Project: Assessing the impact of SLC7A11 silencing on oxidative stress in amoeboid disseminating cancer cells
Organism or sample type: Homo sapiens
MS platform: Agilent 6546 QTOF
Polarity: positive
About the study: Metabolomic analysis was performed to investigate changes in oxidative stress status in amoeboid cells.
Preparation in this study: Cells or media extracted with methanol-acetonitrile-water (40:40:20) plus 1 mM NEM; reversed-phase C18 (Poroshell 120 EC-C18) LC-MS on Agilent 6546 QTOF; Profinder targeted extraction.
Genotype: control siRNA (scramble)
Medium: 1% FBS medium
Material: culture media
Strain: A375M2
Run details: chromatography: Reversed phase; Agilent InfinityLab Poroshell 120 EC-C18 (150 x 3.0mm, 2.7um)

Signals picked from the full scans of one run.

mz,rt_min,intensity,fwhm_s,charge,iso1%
102.924,9.84,2.3e4,20,-,-
209.126,9.84,1.8e4,6,-,-
351.574,9.84,1.2e4,9,2,40
678.357,9.84,1.2e4,6,-,-
778.402,9.84,9.3e3,7,-,-
602.810,9.84,7.6e3,4,2,118
907.801,9.84,7.4e3,5,3,93
778.545,9.84,7.0e3,6,-,-
117.930,9.84,6.4e3,18,-,-
535.152,9.84,6.2e3,9,-,-
116.940,9.86,2.2e4,21,-,-
678.480,9.86,1.4e4,6,-,-
775.262,9.86,1.4e4,6,-,-
425.272,9.86,1.2e4,9,-,-
300.214,9.86,1.0e4,4,-,-
775.404,9.86,9.4e3,8,-,-
681.230,9.86,9.3e3,8,-,-
495.236,9.86,8.8e3,7,-,-
681.102,9.86,8.8e3,4,-,-
678.606,9.86,8.4e3,7,-,-
778.258,9.86,7.8e3,6,-,-
774.976,9.86,7.6e3,6,-,-
904.468,9.86,6.5e3,9,-,-
878.100,9.86,6.4e3,7,-,-
343.126,9.86,6.1e3,6,-,-
376.890,9.86,6.0e3,56,-,-
413.247,9.88,3.5e4,6,1,24
239.123,9.88,1.5e4,6,-,-
863.936,9.88,1.0e4,7,2,57
904.141,9.88,8.4e3,6,2,78
678.232,9.88,7.7e3,9,2,102
741.096,9.88,6.7e3,6,-,-
648.204,9.88,6.5e3,5,-,-
200.927,9.88,6.1e3,20,-,-
646.183,9.89,3.7e4,8,1,29
740.807,9.89,1.0e4,7,-,-
740.664,9.89,9.0e3,7,-,-
863.946,9.89,8.3e3,5,3,92
867.602,9.89,6.9e3,7,-,-
867.609,9.89,6.4e3,5,-,-
252.863,9.89,6.2e3,14,-,-
520.327,9.89,6.2e3,5,-,-
648.337,9.89,6.1e3,6,-,-
648.459,9.89,6.1e3,6,-,-
100.020,9.91,3.9e4,6,-,-
303.074,9.91,3.2e4,5,1,15
225.098,9.91,1.6e4,6,-,-
797.074,9.91,1.5e4,13,1,32
277.559,9.91,1.0e4,7,-,-
334.219,9.91,8.8e3,5,-,-
803.090,9.91,8.0e3,16,-,-
863.778,9.91,7.6e3,6,3,137
319.042,9.91,7.5e3,9,-,-
694.984,9.91,6.3e3,4,3,144
935.090,9.91,5.9e3,14,-,-
253.116,9.93,4.0e4,6,1,15
605.148,9.93,3.0e4,6,1,24
323.034,9.93,2.4e4,6,1,16
498.154,9.93,2.2e4,6,-,-
1121.362,9.93,2.0e4,5,1,59
781.108,9.93,1.6e4,7,1,35
759.123,9.93,1.5e4,7,1,49
255.077,9.93,1.4e4,6,-,-
455.155,9.93,1.2e4,6,-,-
1143.342,9.93,1.1e4,4,1,44
308.103,9.93,1.0e4,6,-,-
813.039,9.93,1.0e4,7,-,-
1159.310,9.93,8.8e3,4,-,-
152.069,9.93,8.6e3,7,-,-
973.035,9.93,7.9e3,7,-,-
621.114,9.93,7.4e3,18,-,-
627.130,9.93,6.9e3,17,-,-
126.935,9.93,6.7e3,18,-,-
819.057,9.93,6.7e3,14,-,-
815.613,9.94,9.1e3,6,-,-
284.108,9.94,6.3e3,6,-,-
125.026,9.96,1.7e4,11,-,-
366.958,9.96,1.5e4,12,-,-
815.409,9.96,1.1e4,5,-,-
815.212,9.96,1.0e4,5,-,-
1019.014,9.96,7.2e3,5,-,-
388.941,9.96,6.5e3,11,-,-
175.032,9.98,2.8e4,10,-,-
130.085,9.98,2.1e4,5,-,-
209.127,9.98,1.5e4,5,-,-
147.111,9.98,1.5e4,6,-,-
382.925,9.98,1.4e4,12,-,-
204.132,9.98,1.1e4,5,-,-
473.103,9.98,6.4e3,6,-,-
413.098,9.98,6.3e3,7,-,-
169.015,9.98,6.3e3,20,-,-
519.155,9.98,6.1e3,4,-,-
489.012,9.99,3.5e4,6,1,16
322.173,9.99,2.5e4,5,1,25
139.085,9.99,1.9e4,6,-,-
509.214,9.99,1.9e4,6,1,31
593.171,9.99,1.6e4,6,1,26
510.992,9.99,1.3e4,6,-,-
203.079,9.99,1.2e4,7,-,-
199.106,9.99,1.1e4,6,-,-
284.144,9.99,1.1e4,4,-,-
615.145,9.99,8.8e3,5,-,-
110.070,9.99,8.0e3,6,-,-
360.119,9.99,7.7e3,4,-,-
189.067,9.99,7.4e3,5,-,-
490.171,10.01,3.4e4,5,1,24
227.100,10.01,2.4e4,6,-,-
313.050,10.01,2.1e4,6,-,-
217.062,10.01,1.9e4,7,-,-
359.031,10.01,1.8e4,17,1,27
247.109,10.01,1.6e4,6,-,-
105.043,10.01,1.4e4,11,-,-
465.094,10.01,1.4e4,5,-,-
110.059,10.01,1.4e4,8,-,-
202.051,10.01,1.3e4,6,-,-
176.070,10.01,1.2e4,6,-,-
157.016,10.01,1.0e4,11,-,-
249.155,10.01,9.8e3,22,-,-
732.493,10.01,8.4e3,5,-,-
443.112,10.01,8.3e3,5,-,-
153.064,10.01,7.6e3,5,-,-
526.958,10.01,7.4e3,6,-,-
374.901,10.01,6.7e3,55,-,-
361.078,10.03,3.4e4,5,-,-
587.146,10.03,2.8e4,6,1,27
431.585,10.03,2.2e4,6,2,37
412.084,10.03,1.9e4,5,-,-
536.139,10.03,1.8e4,5,-,-
412.611,10.03,1.5e4,5,2,56
518.290,10.03,1.5e4,6,-,-
416.224,10.03,1.5e4,4,-,-
703.128,10.03,1.3e4,5,-,-
868.177,10.03,1.1e4,8,1,40
180.034,10.03,1.1e4,5,-,-
337.100,10.03,1.0e4,5,-,-
393.973,10.03,1.0e4,10,-,-
267.118,10.03,9.5e3,8,-,-
496.308,10.03,9.0e3,5,-,-
295.123,10.03,8.5e3,4,-,-
238.022,10.03,8.4e3,6,-,-
539.262,10.03,7.7e3,6,-,-
174.021,10.03,7.3e3,10,-,-
1060.098,10.03,7.0e3,8,1,45
538.539,10.03,6.6e3,7,-,-
142.030,10.03,6.2e3,6,-,-
352.066,10.03,6.0e3,5,-,-
311.092,10.03,5.9e3,4,-,-
105.032,10.04,3.9e4,9,-,-
823.214,10.04,1.9e4,8,-,-
1038.124,10.04,1.9e4,8,1,36
862.163,10.04,1.8e4,8,1,41
1022.156,10.04,1.4e4,8,1,44
218.010,10.04,1.1e4,11,-,-
1147.455,10.04,9.6e3,5,2,71
1044.135,10.04,8.6e3,8,1,39
1146.959,10.04,7.2e3,6,2,80
1060.111,10.04,6.8e3,8,-,-
845.195,10.04,6.6e3,8,-,-
564.354,10.04,6.1e3,4,-,-
569.190,10.06,9.2e3,4,-,-
453.339,10.06,7.8e3,6,-,-
447.137,10.06,7.4e3,9,-,-
220.933,10.08,2.7e4,12,-,-
425.155,10.08,1.3e4,8,-,-
110.095,10.08,8.2e3,5,-,-
409.178,10.08,7.6e3,7,-,-
579.232,10.09,4.4e4,5,1,29
125.070,10.09,4.3e4,6,-,-
535.257,10.09,3.8e4,5,1,37
879.349,10.09,3.8e4,7,2,99
835.367,10.09,3.7e4,5,1,49
807.373,10.09,3.5e4,4,1,45
727.195,10.09,3.4e4,5,1,24
557.244,10.09,3.3e4,5,1,30
829.355,10.09,3.3e4,5,1,40
183.111,10.09,3.3e4,6,-,-
851.337,10.09,2.9e4,5,1,45
573.215,10.09,2.9e4,6,1,33
868.360,10.09,2.9e4,6,2,95
224.027,10.09,2.7e4,6,-,-
138.090,10.09,2.1e4,7,-,-
141.064,10.09,1.8e4,7,-,-
455.079,10.09,1.7e4,6,1,37
317.084,10.09,1.4e4,5,-,-
502.149,10.09,1.3e4,4,-,-
211.386,10.09,1.3e4,6,-,-
474.150,10.09,1.2e4,6,-,-
211.402,10.09,1.2e4,5,-,-
176.065,10.09,1.1e4,5,-,-
239.136,10.09,1.0e4,7,-,-
211.420,10.09,1.0e4,6,-,-
144.091,10.09,1.0e4,5,-,-
193.131,10.09,9.9e3,6,-,-
281.078,10.09,9.8e3,7,-,-
515.019,10.09,9.8e3,7,-,-
813.377,10.09,9.7e3,4,-,-
477.061,10.09,9.2e3,5,-,-
898.321,10.09,8.3e3,5,2,99
290.194,10.09,7.7e3,6,-,-
857.354,10.09,7.6e3,5,-,-
